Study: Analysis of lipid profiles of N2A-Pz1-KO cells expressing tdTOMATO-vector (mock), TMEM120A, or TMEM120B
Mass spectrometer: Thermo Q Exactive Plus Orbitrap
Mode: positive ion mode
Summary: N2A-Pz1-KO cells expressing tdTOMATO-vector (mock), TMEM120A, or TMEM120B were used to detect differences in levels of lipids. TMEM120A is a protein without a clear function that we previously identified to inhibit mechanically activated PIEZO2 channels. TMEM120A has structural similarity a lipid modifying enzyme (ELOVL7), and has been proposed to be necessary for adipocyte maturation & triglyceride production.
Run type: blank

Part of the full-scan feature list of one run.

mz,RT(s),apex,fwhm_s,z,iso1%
363.3016,705,2.5e4,18,-,-
529.8879,705,1.6e4,4,-,-
414.4299,705,3.7e4,14,-,-
438.4300,705,2.1e4,18,-,-
414.1125,705,1.5e4,123,-,-
626.9695,705,1.5e4,23,-,-
451.3605,706,2.2e4,14,-,-
406.3884,706,2.0e4,20,-,-
742.5638,706,1.7e4,14,-,-
678.0361,706,1.4e4,21,-,-
508.3482,706,4.1e4,9,-,-
422.3047,706,3.6e4,10,-,-
408.2309,706,3.5e4,10,-,-
458.3471,706,3.0e4,15,-,-
641.4438,706,3.0e4,13,-,-
327.1950,706,2.5e4,8,-,-
332.2962,706,1.7e4,35,-,-
319.2990,706,1.4e4,13,-,-
490.3886,706,1.3e4,4,-,-
449.3364,707,2.0e4,11,-,-
384.3830,707,1.8e4,17,-,-
430.2132,707,1.7e4,12,-,-
373.2594,707,1.7e4,8,-,-
442.3368,707,1.4e4,13,-,-
429.2395,707,5.2e4,12,-,-
446.3832,707,4.6e4,12,-,-
337.3459,707,3.4e4,11,-,-
741.4960,707,2.2e4,24,-,-
329.2466,707,1.5e4,5,-,-
302.2320,707,1.3e4,5,-,-
307.2990,708,2.0e4,26,-,-
409.2237,708,1.8e4,9,-,-
782.2261,708,1.5e4,8,-,-
432.2221,708,1.4e4,6,-,-
326.3049,708,1.4e4,19,-,-
642.4470,708,1.4e4,9,-,-
337.2708,708,1.3e4,14,-,-
596.2221,708,3.0e4,11,1,52
386.3260,708,1.8e4,67,-,-
401.3253,709,2.6e4,12,-,-
783.5734,709,2.1e4,7,-,-
432.3677,709,1.8e4,15,-,-
344.3234,709,1.5e4,8,-,-
419.3553,709,5.3e4,11,-,-
384.3183,709,4.7e4,13,-,-
438.3482,709,3.3e4,10,-,-
495.3357,709,2.3e4,10,-,-
451.9082,709,2.0e4,25,-,-
400.3413,709,1.4e4,5,-,-
452.2855,710,5.1e4,9,1,23
596.5088,710,2.8e4,9,-,-
495.2685,710,1.9e4,10,-,-
363.2863,710,1.8e4,19,-,-
579.9261,710,1.7e4,7,-,-
335.1643,710,1.6e4,25,-,-
344.2425,710,1.4e4,11,-,-
395.3875,710,1.3e4,4,-,-
415.2721,710,4.3e4,12,-,-
384.3466,710,2.5e4,21,-,-
394.2933,710,2.1e4,12,-,-
647.0112,710,1.9e4,60,-,-
728.5484,710,1.8e4,24,-,-
321.3146,710,1.6e4,6,-,-
436.2533,710,1.6e4,11,-,-
355.3564,710,1.6e4,5,-,-
385.3301,710,1.5e4,7,-,-
375.3655,710,1.4e4,7,-,-
354.2481,711,1.6e4,32,-,-
452.4456,712,2.8e4,27,-,-
440.3729,712,2.6e4,22,-,-
500.3856,712,1.5e4,4,-,-
367.2814,712,1.4e4,22,-,-
357.2825,712,1.3e4,15,-,-
379.2812,712,5.1e4,18,-,-
541.3916,712,3.0e4,16,-,-
430.3885,713,5.8e4,13,1,26
409.2706,713,3.1e4,10,-,-
652.0039,713,1.7e4,19,-,-
684.3953,713,1.4e4,9,-,-
534.4510,713,1.3e4,8,-,-
446.3470,713,4.0e4,16,-,-
327.3163,713,3.8e4,10,-,-
390.3483,713,3.3e4,11,-,-
367.3088,713,2.7e4,12,-,-
350.2169,713,1.5e4,22,-,-
381.2760,714,3.5e4,11,-,-
317.3238,714,1.4e4,11,-,-
628.4969,714,3.2e4,12,-,-
642.5120,714,2.9e4,8,-,-
346.2946,714,2.2e4,11,-,-
315.2525,714,1.5e4,13,-,-
490.2641,714,1.5e4,6,-,-
363.2285,715,1.9e4,10,-,-
410.2742,715,1.3e4,5,-,-
552.4829,715,2.6e4,10,-,-
382.3672,715,2.0e4,11,-,-
426.3057,715,1.7e4,15,-,-
365.3410,716,5.3e4,15,-,-
425.3030,716,1.7e4,13,-,-
466.4613,716,1.4e4,16,-,-
324.3256,716,3.0e4,21,-,-
600.4675,716,1.4e4,12,-,-
465.2955,716,1.4e4,6,-,-
373.2191,716,1.3e4,15,-,-
436.2395,717,1.3e4,12,-,-
344.3153,717,3.3e4,39,-,-
442.3368,717,1.3e4,7,-,-
482.4926,718,1.3e4,5,-,-
384.3255,719,2.7e4,19,-,-
328.2921,719,2.1e4,16,-,-
380.2917,720,2.7e4,26,-,-
363.2294,720,2.0e4,9,-,-
505.3646,720,1.4e4,12,-,-
588.4466,720,1.4e4,15,-,-
418.3310,720,1.4e4,9,-,-
524.5397,720,1.5e4,12,-,-
399.4303,720,1.4e4,10,-,-
537.1912,721,1.9e4,22,-,-
546.4876,721,3.0e4,15,1,56
508.4568,721,1.8e4,12,-,-
477.9427,723,1.4e4,6,-,-
614.4619,723,4.2e4,15,-,-
411.3827,723,3.5e4,19,1,26
456.2267,723,2.5e4,13,-,-
441.3713,724,1.3e4,13,-,-
579.9265,724,1.4e4,8,-,-
399.2355,724,1.3e4,12,-,-
334.3074,725,3.8e4,17,-,-
445.4148,725,1.5e4,10,-,-
456.4405,725,1.4e4,13,-,-
375.3228,725,2.4e4,16,-,-
451.3751,725,2.4e4,15,-,-
555.1932,725,1.5e4,10,-,-
464.4305,726,3.0e4,21,-,-
429.3722,726,1.5e4,6,-,-
422.2891,726,1.5e4,26,-,-
313.3289,726,4.0e4,15,-,-
426.4299,726,3.2e4,12,-,-
427.2814,727,3.4e4,16,-,-
614.1590,727,4.6e4,11,-,-
486.4511,727,1.7e4,21,-,-
326.2686,727,1.4e4,5,-,-
448.2899,727,1.4e4,3,-,-
317.3239,727,1.3e4,6,-,-
379.3541,728,4.3e4,13,1,31
335.3304,728,1.9e4,15,-,-
446.2379,728,1.8e4,13,-,-
403.3969,728,1.6e4,12,-,-
363.2299,728,1.6e4,4,-,-
590.9488,728,1.5e4,7,-,-
386.2717,728,4.3e4,13,-,-
430.4249,728,2.4e4,12,-,-
381.2167,728,1.5e4,6,-,-
678.0361,728,1.5e4,13,-,-
376.3178,729,4.3e4,10,-,-
655.0008,729,2.2e4,38,-,-
441.4410,729,2.1e4,8,-,-
640.1940,729,1.9e4,6,-,-
363.1949,729,1.5e4,19,-,-
445.3006,729,2.5e4,13,-,-
423.3438,729,2.3e4,6,-,-
484.4718,729,2.0e4,16,-,-
390.3208,729,1.8e4,8,-,-
330.2634,729,1.7e4,2,-,-
496.5718,729,1.7e4,11,-,-
536.9570,729,1.7e4,57,-,-
428.2847,729,1.4e4,4,-,-
303.3040,730,2.2e4,11,-,-
526.4099,730,2.1e4,13,-,-
652.0043,730,1.6e4,3,-,-
465.3908,730,1.5e4,4,-,-
407.3489,730,3.7e4,33,-,-
370.3310,730,2.7e4,11,-,-
395.2550,730,2.0e4,13,-,-
568.4203,730,1.9e4,12,-,-
343.2948,730,1.9e4,25,-,-
626.9695,730,1.9e4,15,-,-
338.5396,730,1.8e4,9,-,-
406.3025,731,3.7e4,19,-,-
615.1599,731,2.9e4,6,-,-
432.2798,731,1.6e4,43,-,-
372.2555,731,1.6e4,5,-,-
410.3469,731,1.6e4,5,-,-
419.3556,731,1.5e4,5,-,-
412.4142,731,4.9e4,19,-,-
880.2794,731,3.2e4,10,1,60
335.1992,731,2.1e4,21,-,-
337.3460,731,2.0e4,19,-,-
614.4828,731,1.7e4,22,-,-
512.4671,731,1.6e4,6,-,-
421.3647,731,1.5e4,7,-,-
487.3921,732,3.7e4,12,-,-
349.2147,732,2.3e4,3,-,-
504.4041,732,2.2e4,16,-,-
469.4028,732,2.0e4,13,-,-
623.9726,732,1.9e4,8,-,-
394.2430,732,1.9e4,89,-,-
432.4041,732,1.9e4,13,-,-
392.2270,732,1.8e4,5,-,-
325.2156,732,1.8e4,10,-,-
